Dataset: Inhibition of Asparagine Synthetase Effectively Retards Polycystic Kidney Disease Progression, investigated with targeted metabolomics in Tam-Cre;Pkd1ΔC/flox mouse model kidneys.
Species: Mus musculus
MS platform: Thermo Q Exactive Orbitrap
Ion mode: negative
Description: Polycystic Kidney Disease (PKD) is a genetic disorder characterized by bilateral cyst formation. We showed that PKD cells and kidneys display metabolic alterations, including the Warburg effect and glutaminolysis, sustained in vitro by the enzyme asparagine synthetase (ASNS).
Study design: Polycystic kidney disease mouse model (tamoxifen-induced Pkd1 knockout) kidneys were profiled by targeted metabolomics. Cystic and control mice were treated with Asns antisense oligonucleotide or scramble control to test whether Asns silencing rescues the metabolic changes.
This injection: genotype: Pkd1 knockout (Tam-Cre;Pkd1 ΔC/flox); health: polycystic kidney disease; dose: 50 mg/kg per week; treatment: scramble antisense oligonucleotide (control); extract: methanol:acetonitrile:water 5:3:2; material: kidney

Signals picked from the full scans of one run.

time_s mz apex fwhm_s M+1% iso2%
165 85.057 6.5e4 8 - -
165 255.197 6.4e4 3 - -
165 695.465 6.2e4 4 - -
165 580.360 5.9e4 2 - -
166 117.056 1.2e5 4 - -
166 390.295 9.4e4 2 - -
166 82.945 8.9e4 3 - -
166 341.196 7.5e4 7 - -
166 828.576 7.5e4 5 - -
166 330.292 6.2e4 1 - -
166 852.566 6.0e4 2 - -
166 331.140 5.7e4 3 - -
166 213.150 7.1e4 4 - -
166 866.464 7.0e4 1 - -
166 487.419 6.6e4 4 - -
166 411.348 1.3e5 2 - -
166 390.332 7.1e4 2 - -
166 418.300 6.3e4 2 - -
167 840.575 8.9e4 10 - -
167 753.625 3.9e5 2 62 25
167 67.726 2.5e5 2 - -
167 315.210 2.1e5 2 - -
167 559.473 2.1e5 1 30 -
167 441.341 1.7e5 2 - -
167 325.239 1.3e5 2 - -
167 266.151 9.9e4 22 - -
167 585.437 9.7e4 2 - -
167 67.837 8.6e4 1 - -
167 135.971 7.5e4 4 - -
167 408.269 6.6e4 7 - -
167 106.041 5.3e5 1 - -
167 375.221 2.6e5 2 - -
167 476.278 2.5e5 5 48 -
167 659.544 1.6e5 1 50 -
167 361.236 1.1e5 2 - -
167 243.124 1.1e5 1 - -
167 442.344 1.0e5 1 - -
167 229.108 8.6e4 7 - -
167 613.396 7.9e4 3 - -
167 393.313 7.7e4 9 - -
167 687.506 6.9e4 1 - -
167 513.355 6.0e4 3 - -
167 825.565 5.8e4 2 - -
167 862.433 5.9e4 5 - -
168 116.926 4.1e5 6 - -
168 136.863 1.7e5 7 - -
168 521.387 7.0e4 9 - -
168 271.119 6.7e4 2 - -
168 133.992 5.7e4 5 - -
168 239.060 3.5e5 3 - -
168 248.582 1.6e5 2 - -
168 99.020 6.5e4 2 - -
168 240.059 6.4e4 4 - -
168 85.030 6.3e4 6 - -
168 451.325 6.2e4 6 - -
168 848.582 5.9e4 3 - -
168 841.579 5.7e4 3 - -
168 788.523 6.3e5 19 - -
168 836.538 3.7e5 5 29 -
168 299.259 3.5e5 2 - -
168 809.518 2.4e5 4 - -
168 339.327 2.1e5 7 - -
168 313.078 1.9e5 3 - -
168 160.937 1.6e5 4 - -
168 223.028 1.5e5 2 - -
168 715.610 1.5e5 1 50 -
168 415.307 1.1e5 1 - -
168 361.278 1.1e5 15 - -
168 838.560 8.0e4 5 - -
168 535.403 2.4e5 15 - -
168 594.375 1.8e5 16 - -
168 395.293 9.8e4 6 - -
168 923.494 8.5e4 5 - -
168 629.555 8.2e4 2 - -
168 151.040 7.9e4 11 - -
168 869.610 7.9e4 12 - -
168 445.336 7.0e4 4 - -
168 501.398 7.0e4 2 - -
168 805.580 6.9e4 9 - -
168 473.367 6.4e4 4 - -
169 287.114 9.1e4 5 - -
169 404.328 8.9e4 8 - -
169 116.035 6.9e4 3 - -
169 875.493 6.1e4 11 - -
169 520.394 4.0e5 19 - -
169 389.296 3.2e5 3 - -
169 466.311 1.3e5 2 - -
169 551.363 9.3e4 19 - -
169 780.519 6.5e4 13 - -
169 719.466 6.4e4 6 - -
169 835.534 6.3e5 5 - -
169 736.492 3.1e5 10 57 -
169 797.534 1.5e5 4 - -
169 804.575 1.4e5 5 - -
169 459.351 1.2e5 2 - -
169 902.522 1.1e5 5 - -
169 714.508 1.1e5 6 - -
169 843.595 1.1e5 9 - -
169 375.309 1.0e5 7 - -
169 390.329 9.7e4 8 - -
